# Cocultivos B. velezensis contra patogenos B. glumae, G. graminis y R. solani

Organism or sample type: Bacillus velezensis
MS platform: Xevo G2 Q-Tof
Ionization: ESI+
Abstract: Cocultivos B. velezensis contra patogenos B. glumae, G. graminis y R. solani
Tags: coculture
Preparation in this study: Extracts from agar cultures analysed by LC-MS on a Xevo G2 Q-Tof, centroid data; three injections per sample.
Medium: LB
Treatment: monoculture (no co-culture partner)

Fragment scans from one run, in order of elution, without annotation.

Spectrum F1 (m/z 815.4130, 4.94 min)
strong (>30%): 131.0721 135.0840 173.0985
medium (5-30%): 105.0738 107.0518 117.0571 136.0859 145.0697 174.1031 191.1106 209.1201 233.1194 247.1376 305.1605

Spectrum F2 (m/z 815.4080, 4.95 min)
strong (>30%): 117.0591 131.0744 135.0832 173.0993
medium (5-30%): 107.0499 136.0878 145.0689 145.1066 147.0823 161.1005 191.1094 233.1224 247.1370 305.1581

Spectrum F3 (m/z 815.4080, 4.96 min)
strong (>30%): 131.0726 135.0827 173.0996
medium (5-30%): 107.0506 117.0571 145.0692 147.0836 191.1116 209.1215 233.1198 247.1411 305.1553 531.2812
weak (<5%): 136.0882

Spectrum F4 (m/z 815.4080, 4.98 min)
strong (>30%): 117.0571 135.0830 173.0997
medium (5-30%): 117.0743 131.0733 132.0740 147.0825 161.0977 174.1030 191.1121 209.1241 233.1210 247.1387 305.1566

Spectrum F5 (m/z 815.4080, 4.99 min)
strong (>30%): 117.0577 131.0735 135.0824 173.0998
medium (5-30%): 107.0545 147.0810 161.0987 174.1060 191.1123 209.1219 233.1206 247.1417 267.1440 305.1591

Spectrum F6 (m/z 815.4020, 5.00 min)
strong (>30%): 117.0591 131.0749 135.0850 173.1007 174.1002
medium (5-30%): 107.0512 145.0721 147.0912 161.0914 184.0792 233.1289 247.1314 532.2879 696.2575

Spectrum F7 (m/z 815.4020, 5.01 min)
strong (>30%): 131.0736 135.0827 173.1010
medium (5-30%): 117.0594 145.0674 184.0812 185.1001 191.1108 209.1215 233.1040 233.1189 247.1406 252.1412 290.1297

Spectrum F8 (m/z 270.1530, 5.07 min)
strong (>30%): 77.0411 103.0577 107.0511 107.0744 120.0839 122.0996 134.0987 157.0940
medium (5-30%): 80.0529 106.0686 121.0933 156.0841 170.0994 182.9397

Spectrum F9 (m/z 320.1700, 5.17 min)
strong (>30%): 170.1001 171.1073
medium (5-30%): 77.0430 91.0561 103.0566 107.0510 156.0847 157.0923 172.1135 182.0991 184.1139 228.1057
weak (<5%): 183.1051 274.1666

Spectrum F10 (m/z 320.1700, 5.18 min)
strong (>30%): 170.0997 171.1059
medium (5-30%): 156.0838 157.0914 168.0818 172.1139 182.0990 183.1050 184.1152 228.1037 274.1602
weak (<5%): 128.0649 129.0712 258.1281

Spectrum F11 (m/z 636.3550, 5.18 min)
strong (>30%): 636.3555
medium (5-30%): 105.0705 271.1499 301.1632 303.1529 419.2343
weak (<5%): 97.1127 147.1196 186.0870 317.1588 380.7743 396.2228 479.2525 538.2637

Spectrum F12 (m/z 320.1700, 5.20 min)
strong (>30%): 170.1000 171.1067
medium (5-30%): 128.0654 156.0847 157.0919 168.0839 172.1138 182.0993 184.1145 228.1063 274.1648 320.1687
weak (<5%): 183.1071 259.1376

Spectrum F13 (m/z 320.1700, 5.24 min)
strong (>30%): 170.0998 171.1067
medium (5-30%): 156.0831 157.0919 168.0830 172.1134 182.0995 183.1075 184.1154 228.1043
weak (<5%): 128.0652 155.0860 274.1651 320.1717

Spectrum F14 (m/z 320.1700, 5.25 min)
strong (>30%): 170.0999 171.1072
medium (5-30%): 79.0581 91.0575 103.0579 107.0521 129.0736 156.0837 157.0909 172.1147 182.1006 184.1158 228.1067 320.1706

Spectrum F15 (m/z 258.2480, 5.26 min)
strong (>30%): 230.2514 240.2346
medium (5-30%): 138.9439 138.9534 141.0758 182.9223 184.1238 200.9324 212.2436 218.9469 231.2536 255.2718
weak (<5%): 128.0686 183.1026

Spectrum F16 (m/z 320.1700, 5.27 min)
strong (>30%): 170.0994 171.1073 172.1162
medium (5-30%): 77.0421 91.0564 103.0566 107.0523 156.0843 157.0911 181.0952 182.1018 184.1163 228.1028 274.1650

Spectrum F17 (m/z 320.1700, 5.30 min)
strong (>30%): 103.0560 156.0827 170.1002 171.1088 172.1106 184.1149
medium (5-30%): 91.0558 107.0527 157.0926 168.0846 169.0926 182.0899 183.1118 244.1102

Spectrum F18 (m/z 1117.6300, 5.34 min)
strong (>30%): 1117.6393

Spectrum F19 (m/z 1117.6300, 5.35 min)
strong (>30%): 1117.6399

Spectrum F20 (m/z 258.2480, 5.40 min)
strong (>30%): 72.0466 204.1334 212.2444 230.2540 240.2390
medium (5-30%): 71.0902 107.0736 138.9593 156.9694 171.1013 184.0228 200.9341 201.9294 240.2197

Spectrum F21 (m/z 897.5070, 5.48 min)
strong (>30%): 897.5059
weak (<5%): 199.0973 214.1199 243.1236 287.1506 315.1807 331.1793 375.2024 463.2527 551.3065

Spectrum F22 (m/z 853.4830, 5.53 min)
strong (>30%): 853.4811
weak (<5%): 199.0975 200.1039 243.1262 257.1415 271.1565 287.1517 331.1776 375.2048 419.2290 435.2259 479.2502 507.2831 523.2791

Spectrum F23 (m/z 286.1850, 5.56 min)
strong (>30%): 170.0999 171.1072
medium (5-30%): 156.0844 157.0917 172.1130 184.1160
weak (<5%): 128.0644 142.0790 168.0856 169.0922 196.1149 197.1213 240.1803 286.1837

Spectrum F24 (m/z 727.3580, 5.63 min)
strong (>30%): 117.0583 135.0836 173.0997
medium (5-30%): 107.0517 191.1119 233.1222 325.1844 457.2459
weak (<5%): 133.0674 136.0864 145.0677 147.0847 174.1024 209.1212

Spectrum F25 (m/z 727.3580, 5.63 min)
strong (>30%): 117.0581 135.0839 173.0997
medium (5-30%): 107.0522 136.0872 145.0679 191.1104 233.1223 325.1903 457.2452
weak (<5%): 133.0676 147.0839 174.1030 458.2493

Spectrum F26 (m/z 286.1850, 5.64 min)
strong (>30%): 170.1000 171.1071
medium (5-30%): 156.0842 157.0917 172.1144 184.1164
weak (<5%): 128.0637 129.0728 155.0869 182.1001 185.1196 196.1146 198.1320 240.1759

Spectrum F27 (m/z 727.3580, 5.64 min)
strong (>30%): 117.0579 135.0836 173.0996
medium (5-30%): 107.0520 136.0880 145.0678 191.1094 457.2432
weak (<5%): 133.0684 147.0847 174.1026 209.1234 233.1243 325.1859

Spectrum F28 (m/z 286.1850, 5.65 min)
strong (>30%): 170.0998 171.1067
medium (5-30%): 156.0846 157.0913 172.1143 184.1155 240.1778
weak (<5%): 128.0648 129.0713 155.0870 182.0995 185.1186 196.1144 198.1301

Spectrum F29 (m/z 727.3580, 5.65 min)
strong (>30%): 117.0579 135.0834 173.0997
medium (5-30%): 107.0527 136.0892 145.0683 191.1084 233.1236 325.1855 457.2421
weak (<5%): 133.0689 147.0824 174.1033 458.2482

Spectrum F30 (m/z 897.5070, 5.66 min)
strong (>30%): 897.5059
weak (<5%): 551.3087

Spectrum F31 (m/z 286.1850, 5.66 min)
strong (>30%): 156.0843 170.1004 171.1077
medium (5-30%): 128.0646 157.0918 172.1126 184.1165 240.1811
weak (<5%): 129.0730 141.0695 155.0913 168.0830 185.1172 198.1290

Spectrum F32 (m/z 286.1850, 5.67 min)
strong (>30%): 170.1002 171.1070
medium (5-30%): 128.0622 129.0725 156.0844 157.0942 169.0938 172.1135 184.1169
weak (<5%): 185.1198 196.1178 197.1255 198.1297 240.1788

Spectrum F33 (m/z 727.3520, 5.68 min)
strong (>30%): 107.0520 117.0570 135.0838 173.0992
medium (5-30%): 118.0581 136.0852 145.0685 147.0815 174.1039 191.1100 233.1228 325.1876 457.2412
weak (<5%): 133.0700

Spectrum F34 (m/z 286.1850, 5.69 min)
strong (>30%): 170.1001 171.1075
medium (5-30%): 156.0841 157.0928 169.0918 172.1138 184.1161
weak (<5%): 94.0676 128.0677 129.0719 185.1219 198.1355 198.9350 240.1807

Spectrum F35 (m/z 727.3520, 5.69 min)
strong (>30%): 117.0581 135.0836 173.0986
medium (5-30%): 107.0518 145.0699 161.0990 191.1108 233.1216 457.2470
weak (<5%): 136.0884 174.1074 209.1088 305.1596 325.1874

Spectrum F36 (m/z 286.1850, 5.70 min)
strong (>30%): 170.1008 171.1059
medium (5-30%): 128.0657 156.0851 157.0891 172.1139 184.1165 240.1774
weak (<5%): 106.0878 131.0837 153.0733 185.1165 198.1353 286.1880

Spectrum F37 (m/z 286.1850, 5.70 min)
strong (>30%): 156.0847 170.0995 171.1071 184.1147
medium (5-30%): 120.0831 129.0682 142.0811 157.0901 172.1122 182.0996 196.1137 197.1265 198.1312 240.1786

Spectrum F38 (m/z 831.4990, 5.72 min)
strong (>30%): 105.0736
medium (5-30%): 89.0628 103.0583 106.0765 121.0664 131.0849 133.0889 147.0836 149.0980 225.1335
weak (<5%): 145.0673 226.1348 251.1505 269.1554

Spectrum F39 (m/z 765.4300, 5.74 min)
strong (>30%): 765.4273
medium (5-30%): 419.2245
weak (<5%): 111.0436 139.0754 142.0600 155.0737 199.0948 200.0984 200.1096 215.0952 243.1237 287.1415 331.1825 463.2464

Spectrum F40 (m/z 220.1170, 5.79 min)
strong (>30%): 92.0521 115.0569 128.0652 143.0763
medium (5-30%): 93.0593 116.0635 129.0687 142.0679 144.0795 202.0825 204.0852 217.0943 218.0988 220.1170

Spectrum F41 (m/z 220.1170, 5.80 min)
strong (>30%): 115.0570 128.0651 143.0761
medium (5-30%): 92.0522 93.0583 116.0633 127.0565 144.0791 202.0814 204.0866 205.0900 217.0918 218.0983 220.1158

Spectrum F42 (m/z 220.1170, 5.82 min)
strong (>30%): 115.0575 128.0652 143.0765
medium (5-30%): 92.0523 93.0594 116.0628 127.0570 129.0690 142.0667 144.0796 202.0834 204.0860 217.0928 218.1003

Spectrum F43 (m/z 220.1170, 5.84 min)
strong (>30%): 92.0525 115.0568 128.0651 143.0761
medium (5-30%): 93.0597 116.0622 127.0566 129.0686 142.0686 144.0805 202.0828 204.0848 217.0932 218.0982

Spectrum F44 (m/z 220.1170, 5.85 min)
strong (>30%): 115.0572 128.0650 143.0763
medium (5-30%): 92.0527 116.0624 127.0579 129.0668 142.0667 144.0813 202.0809 203.0848 204.0865 217.0947 218.0976

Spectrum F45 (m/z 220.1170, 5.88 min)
strong (>30%): 115.0564 128.0650 143.0750
medium (5-30%): 92.0529 93.0603 116.0644 129.0683 142.0682 144.0804 166.0751 202.0846 204.0846 217.0934 220.1185

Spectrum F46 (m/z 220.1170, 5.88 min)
strong (>30%): 92.0532 115.0563 128.0661 143.0753
medium (5-30%): 65.0433 105.0753 116.0652 127.0545 144.0803 204.0879 217.0961 218.1048 220.1134
weak (<5%): 129.0669

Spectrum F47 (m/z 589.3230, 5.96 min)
strong (>30%): 589.3207
medium (5-30%): 112.0514 142.0604 155.0704 171.0658 243.1234
weak (<5%): 98.0381 111.0413 141.0534 156.0797 170.0925 199.0954 259.1208 485.2502

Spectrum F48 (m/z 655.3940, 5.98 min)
strong (>30%): 105.0720
medium (5-30%): 89.0611 103.0571 106.0753 121.0671 133.0896 147.0844 225.1317
weak (<5%): 87.0428 91.0567 116.0598 119.0568 135.0841 522.0384

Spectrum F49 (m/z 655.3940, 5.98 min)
strong (>30%): 105.0725
medium (5-30%): 89.0627 103.0580 106.0770 121.0682 131.0889 147.0849 225.1310 269.1586
weak (<5%): 77.0392 91.0589 133.0876 149.0968 234.1518

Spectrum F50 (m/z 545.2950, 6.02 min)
strong (>30%): 545.2927
medium (5-30%): 111.0442 127.0384 156.0799 199.0949 215.0923
weak (<5%): 98.0359 141.0551 142.0629 155.0627 186.0891 243.1234 247.1119 441.2299

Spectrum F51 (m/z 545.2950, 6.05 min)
strong (>30%): 545.2935
medium (5-30%): 111.0439 127.0380 134.0290 155.0729 156.0777 199.1000 234.1040 355.1267
weak (<5%): 112.0474 215.0937 244.1265 349.1538 441.2243

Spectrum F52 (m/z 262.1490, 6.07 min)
strong (>30%): 246.1164 247.1215
medium (5-30%): 146.0980 186.0957 187.1021 188.1123 202.1255 203.1356 232.1026 248.1236 262.1488
weak (<5%): 145.0919 172.0777 233.1046

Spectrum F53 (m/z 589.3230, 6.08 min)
strong (>30%): 589.3206
medium (5-30%): 112.0518 142.0608 155.0697 171.0664
weak (<5%): 83.0141 111.0443 156.0764 199.0973 200.1072 243.1219 243.1386 259.1207 287.1479

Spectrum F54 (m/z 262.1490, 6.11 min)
strong (>30%): 246.1170 247.1233 262.1490
medium (5-30%): 146.0995 172.0817 173.0856 186.0979 187.0991 202.1278 203.1340 232.1013
weak (<5%): 129.0731 188.1085 206.0856

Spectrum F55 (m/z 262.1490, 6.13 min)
strong (>30%): 246.1154 262.1509
medium (5-30%): 146.0621 186.0923 187.0966 188.1107 203.1341 232.0978 247.1211
weak (<5%): 204.1339 204.1456 206.0845 219.0929 248.1191

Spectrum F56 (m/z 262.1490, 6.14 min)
strong (>30%): 246.1173 247.1194 262.1508
medium (5-30%): 105.0383 146.1030 150.0555 159.1007 160.1167 186.0958 187.1098 188.1074 202.1272 203.1354 232.1071

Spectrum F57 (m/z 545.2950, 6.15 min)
strong (>30%): 545.2941
medium (5-30%): 111.0464 127.0394 186.0882 199.1005
weak (<5%): 98.0368 111.0334 127.9100 141.0490 142.0676 171.0672 215.0892 349.1687 441.2249

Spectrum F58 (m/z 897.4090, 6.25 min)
strong (>30%): 897.4111
medium (5-30%): 837.3745
weak (<5%): 334.1576 481.2280 559.5012 587.2426 634.2697 656.0297 707.3480 720.8056 748.4394 824.3710 838.3851 838.4384

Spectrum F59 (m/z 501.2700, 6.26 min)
strong (>30%): 501.2643
weak (<5%): 233.0961 240.1660 256.2338 263.1164 264.1227 297.2620 305.1395 306.1407 354.1532 396.1970 396.8443 398.2004 445.7919

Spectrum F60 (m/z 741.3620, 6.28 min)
strong (>30%): 131.0724 135.0837 173.0997
medium (5-30%): 107.0528 117.0580 133.0683 136.0871 145.0694 147.0802 174.1028 191.1114 209.1217 305.1531 457.2428

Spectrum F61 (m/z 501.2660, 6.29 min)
strong (>30%): 501.2703
medium (5-30%): 88.0804 171.0603 184.1222 189.1148 211.0973 226.0704 255.2282 320.1743 396.8312 425.7922 439.2299
weak (<5%): 157.0997 221.0991

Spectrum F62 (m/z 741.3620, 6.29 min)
strong (>30%): 135.0840 173.1002
medium (5-30%): 107.0514 117.0583 131.0725 136.0848 145.0701 145.1031 174.1033 191.1103 457.2391
weak (<5%): 147.0843 233.1228 305.1565

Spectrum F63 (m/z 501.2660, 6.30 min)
strong (>30%): 501.2674
medium (5-30%): 109.0602 157.0889 171.0628 263.1065 285.1686 321.1794 407.7852 408.7967
weak (<5%): 196.0818 227.1925 338.1342 397.2054 397.8335

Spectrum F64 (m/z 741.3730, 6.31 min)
strong (>30%): 135.0837 173.0990
medium (5-30%): 107.0527 117.0578 131.0732 136.0845 147.0837 191.1111 457.2475
weak (<5%): 133.0650 145.0668 174.1043 247.1404 325.1842

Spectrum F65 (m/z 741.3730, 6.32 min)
strong (>30%): 135.0837 173.1010
medium (5-30%): 107.0521 117.0575 131.0737 136.0854 145.0690 147.0858 174.1039 191.1107 325.1836 457.2385
weak (<5%): 209.1190 589.2906

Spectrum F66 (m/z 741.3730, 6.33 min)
strong (>30%): 135.0845 173.1010
medium (5-30%): 107.0533 117.0571 131.0743 136.0879 145.0678 145.1052 174.1022 191.1095 209.1171 325.1787 457.2522
weak (<5%): 117.0751

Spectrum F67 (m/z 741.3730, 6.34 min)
strong (>30%): 117.0585 135.0831 173.0994
medium (5-30%): 107.0476 131.0725 136.0901 145.0661 147.0840 159.0773 191.1058 233.1182 247.1274 305.1559 457.2470

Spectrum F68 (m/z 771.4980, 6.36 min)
strong (>30%): 771.4943
weak (<5%): 165.1563 184.0886 199.0920 243.1289 281.0035 300.1392 303.1501 523.2835 551.2830 604.6081 672.3624 685.3846 686.3889

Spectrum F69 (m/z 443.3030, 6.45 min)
strong (>30%): 443.3016
medium (5-30%): 105.0381 133.1087 272.1488 347.8315
weak (<5%): 107.0519 143.0806 160.1209 164.1285 252.0790 272.1077 347.7546 367.8083 438.1956

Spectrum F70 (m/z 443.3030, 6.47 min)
strong (>30%): 443.3065
medium (5-30%): 95.0924 181.1032 237.1450 275.0817 330.1958
weak (<5%): 79.0562 82.0823 117.0724 143.0746 149.1136 189.1443 207.1197 331.8270

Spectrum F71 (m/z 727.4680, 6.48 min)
strong (>30%): 727.4679
medium (5-30%): 615.3585
weak (<5%): 156.0715 214.1323 287.1476 307.1613 507.2796 518.2947 518.3163 519.3088 616.3422 616.3821 617.3710 642.3701

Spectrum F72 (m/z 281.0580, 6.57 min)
strong (>30%): 149.0298 150.0300
medium (5-30%): 65.0365 71.0870 91.0510 95.0889 121.0299 122.0289 135.0941 135.9156 151.0373 154.0792 161.9218 174.0822

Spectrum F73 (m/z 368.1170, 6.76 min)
strong (>30%): 116.0565 172.1192
medium (5-30%): 57.0738 59.9937 118.0529 145.0099 173.1248 174.1090 174.1241 288.8617 289.1005
weak (<5%): 163.0112 269.8536 287.8500

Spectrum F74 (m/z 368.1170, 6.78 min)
strong (>30%): 116.0553 172.1204
medium (5-30%): 80.0515 167.0725 249.1489 261.8486 268.0293 282.3535 287.8627 324.3293
weak (<5%): 57.0735 174.1155 200.1499 220.1362

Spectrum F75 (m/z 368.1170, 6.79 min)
strong (>30%): 116.0558
medium (5-30%): 79.0565 85.1040 105.0949 120.0438 166.0740 172.1158 173.1239 190.1263 265.1301 266.1585 287.8652 324.3289 353.3313

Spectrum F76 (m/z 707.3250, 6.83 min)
strong (>30%): 707.3286
medium (5-30%): 251.0769 305.1574
weak (<5%): 135.0790 145.0719 159.0875 325.1855 332.3047 352.1010 428.1210 590.8967 591.2960 649.2710 663.4106

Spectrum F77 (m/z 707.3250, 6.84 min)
strong (>30%): 707.3247
medium (5-30%): 561.3335
weak (<5%): 110.0289 117.0733 135.0814 236.1588 272.1814 377.1806 411.1747 427.1004 520.0211 521.7396 591.2609 635.2780

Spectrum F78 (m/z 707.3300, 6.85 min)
strong (>30%): 707.3316
medium (5-30%): 135.0854 423.1693
weak (<5%): 86.1002 105.0728 173.1016 191.1103 224.1688 292.2302 346.1666 360.3141 633.7241 666.7454 693.1860

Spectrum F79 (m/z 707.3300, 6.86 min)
strong (>30%): 707.3252
medium (5-30%): 135.0788 167.0826 468.1436 635.2744
weak (<5%): 133.0697 170.1604 184.9517 195.0729 265.1361 429.4290 447.9974 493.2580 557.2447

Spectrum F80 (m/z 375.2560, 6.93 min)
strong (>30%): 375.2509
medium (5-30%): 138.1352 143.0736 148.0930 154.1124 159.2081 160.0896 171.0910 174.9194 184.0762 272.1178 275.0749
weak (<5%): 200.0623 213.1213

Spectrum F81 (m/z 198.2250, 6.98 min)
strong (>30%): 138.9548
medium (5-30%): 54.9203 78.9887 128.0634 139.9587 156.9676 157.0546 158.9582
weak (<5%): 71.9312 74.9444 77.0383 150.0493 169.0837 190.0803

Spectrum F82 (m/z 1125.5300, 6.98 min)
strong (>30%): 1125.5293
weak (<5%): 1065.5197 1066.4996

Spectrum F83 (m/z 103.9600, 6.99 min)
strong (>30%): 77.0434
medium (5-30%): 62.8032 68.9369

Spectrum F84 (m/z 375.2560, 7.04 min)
strong (>30%): 375.2521
medium (5-30%): 167.9987 249.1102
weak (<5%): 73.0984 89.0794 90.0687 141.0551 144.0592 248.1063 249.1239 250.0000 250.1169 254.8883 347.1734

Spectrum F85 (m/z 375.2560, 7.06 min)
strong (>30%): 375.2579
medium (5-30%): 78.0447 105.0640 108.0816 151.9231 158.0980 187.0874 284.0762 287.8408 287.8590 293.9841
weak (<5%): 102.9540 129.0551 271.8754

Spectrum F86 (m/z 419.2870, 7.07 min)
strong (>30%): 93.0625 125.0060 147.1073 155.0641 192.9856 215.0295 241.0983 292.9638 333.1790 374.3109
medium (5-30%): 130.0641 149.0270 235.1561 334.1620

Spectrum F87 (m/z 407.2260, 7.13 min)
strong (>30%): 407.2227
medium (5-30%): 103.0609 105.0411 136.0783 184.0792
weak (<5%): 77.0448 111.0591 123.0456 145.0677 161.0829 171.1071 215.0689 235.1325 266.0783

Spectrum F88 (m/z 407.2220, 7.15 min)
strong (>30%): 407.2234
medium (5-30%): 77.0416 84.0854 95.0884 98.9854 168.0129 168.0880 188.0917 199.1564 203.0875 213.0873 215.0696 250.1552 259.2477

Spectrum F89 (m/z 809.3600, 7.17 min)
strong (>30%): 749.3392 809.3589
medium (5-30%): 135.0789 750.3416
weak (<5%): 117.0593 125.0726 173.0966 209.1179 325.1893 627.6065 747.9137 749.5622 751.3207 751.3456

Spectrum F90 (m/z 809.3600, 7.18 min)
strong (>30%): 749.3378 809.3571
medium (5-30%): 135.0833 750.3376
weak (<5%): 117.0591 171.0800 173.0993 173.1112 199.0337 325.1965 636.5482 651.2929 692.2970 751.3345

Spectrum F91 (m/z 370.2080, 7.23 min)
strong (>30%): 149.0285
medium (5-30%): 93.0362 110.0633 121.0331 166.0667 167.0900 181.0670 198.0697 211.0683 212.0768 238.0568 240.0679 268.0998
weak (<5%): 195.0468
